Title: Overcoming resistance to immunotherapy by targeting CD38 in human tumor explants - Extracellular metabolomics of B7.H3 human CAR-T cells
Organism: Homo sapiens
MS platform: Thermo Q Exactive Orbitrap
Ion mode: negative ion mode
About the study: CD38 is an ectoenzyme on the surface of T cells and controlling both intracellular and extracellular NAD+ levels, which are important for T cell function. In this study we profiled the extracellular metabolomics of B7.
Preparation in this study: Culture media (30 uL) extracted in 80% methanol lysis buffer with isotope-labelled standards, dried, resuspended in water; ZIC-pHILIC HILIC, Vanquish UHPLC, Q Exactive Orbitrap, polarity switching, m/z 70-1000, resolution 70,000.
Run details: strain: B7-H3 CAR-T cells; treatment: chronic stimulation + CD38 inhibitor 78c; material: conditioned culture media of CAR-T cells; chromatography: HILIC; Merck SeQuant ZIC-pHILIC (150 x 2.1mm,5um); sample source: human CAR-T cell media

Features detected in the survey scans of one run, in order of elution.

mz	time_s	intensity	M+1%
364.985	583	3.2e5	-
323.062	584	2.5e6	-
219.051	584	2.5e6	14
203.019	584	1.5e6	-
105.038	584	1.4e6	-
127.003	584	1.3e6	-
365.053	584	1.2e6	-
209.030	584	1.1e6	-
190.035	584	8.5e5	-
153.019	584	7.6e5	-
200.056	584	5.5e5	-
285.986	584	5.4e5	-
314.965	584	4.9e5	-
204.051	584	4.6e5	-
159.041	584	4.5e5	-
349.077	584	4.1e5	-
331.047	584	3.8e5	-
144.028	584	3.6e5	-
288.053	584	3.6e5	-
144.015	584	3.6e5	-
220.028	584	3.3e5	-
292.083	584	3.1e5	-
295.093	584	3.0e5	-
305.051	586	1.7e6	15
217.063	586	8.7e5	-
382.100	586	7.5e5	-
273.070	586	7.1e5	-
77.028	586	6.3e5	-
320.062	586	5.3e5	-
248.041	586	5.0e5	-
427.035	586	4.8e5	-
234.062	586	4.0e5	-
275.088	586	3.9e5	-
389.985	586	3.6e5	-
208.009	586	3.6e5	-
351.074	586	3.5e5	-
104.031	586	3.3e5	-
106.039	586	3.1e5	-
364.057	586	3.1e5	-
183.030	586	3.0e5	-
279.072	586	2.9e5	-
278.068	586	2.8e5	-
104.038	586	2.8e5	-
246.042	587	1.9e6	-
372.971	587	1.7e6	-
108.042	587	1.4e6	-
321.046	587	1.1e6	-
304.048	587	9.9e5	-
276.053	587	9.3e5	-
391.088	587	8.7e5	16
343.031	587	7.2e5	-
261.061	587	6.9e5	-
363.037	587	6.2e5	-
377.072	587	5.5e5	38
245.046	587	4.9e5	-
344.976	587	4.3e5	-
104.039	587	3.4e5	-
266.998	587	3.2e5	-
255.062	587	3.2e5	-
405.067	587	3.2e5	-
275.056	587	3.2e5	-
72.009	587	3.0e5	-
273.058	587	2.8e5	-
240.051	587	2.6e5	-
144.030	587	2.6e5	-
214.048	588	2.5e6	-
146.038	588	1.4e6	-
215.019	588	8.1e5	-
187.024	588	5.1e5	-
249.061	588	4.8e5	-
505.012	588	3.9e5	-
262.056	588	3.9e5	-
240.062	588	3.5e5	-
167.046	588	3.1e5	-
213.017	588	2.9e5	-
242.961	588	2.8e5	-
146.025	588	2.7e5	-
319.078	589	1.6e6	-
410.093	589	8.7e5	-
333.046	589	5.4e5	-
152.002	589	5.0e5	-
353.037	589	4.9e5	-
337.050	589	4.9e5	-
145.999	589	4.7e5	-
292.067	589	4.5e5	-
250.019	589	4.4e5	-
229.083	589	3.9e5	-
115.076	589	2.8e5	-
351.104	590	8.0e5	18
134.049	590	6.2e5	-
198.040	590	3.2e5	-
337.063	591	2.0e6	-
409.099	591	1.1e6	-
246.061	591	8.9e5	-
186.025	591	7.9e5	-
488.162	591	6.4e5	-
276.072	591	6.1e5	-
184.001	591	5.7e5	-
107.066	591	5.2e5	-
205.035	591	4.6e5	-
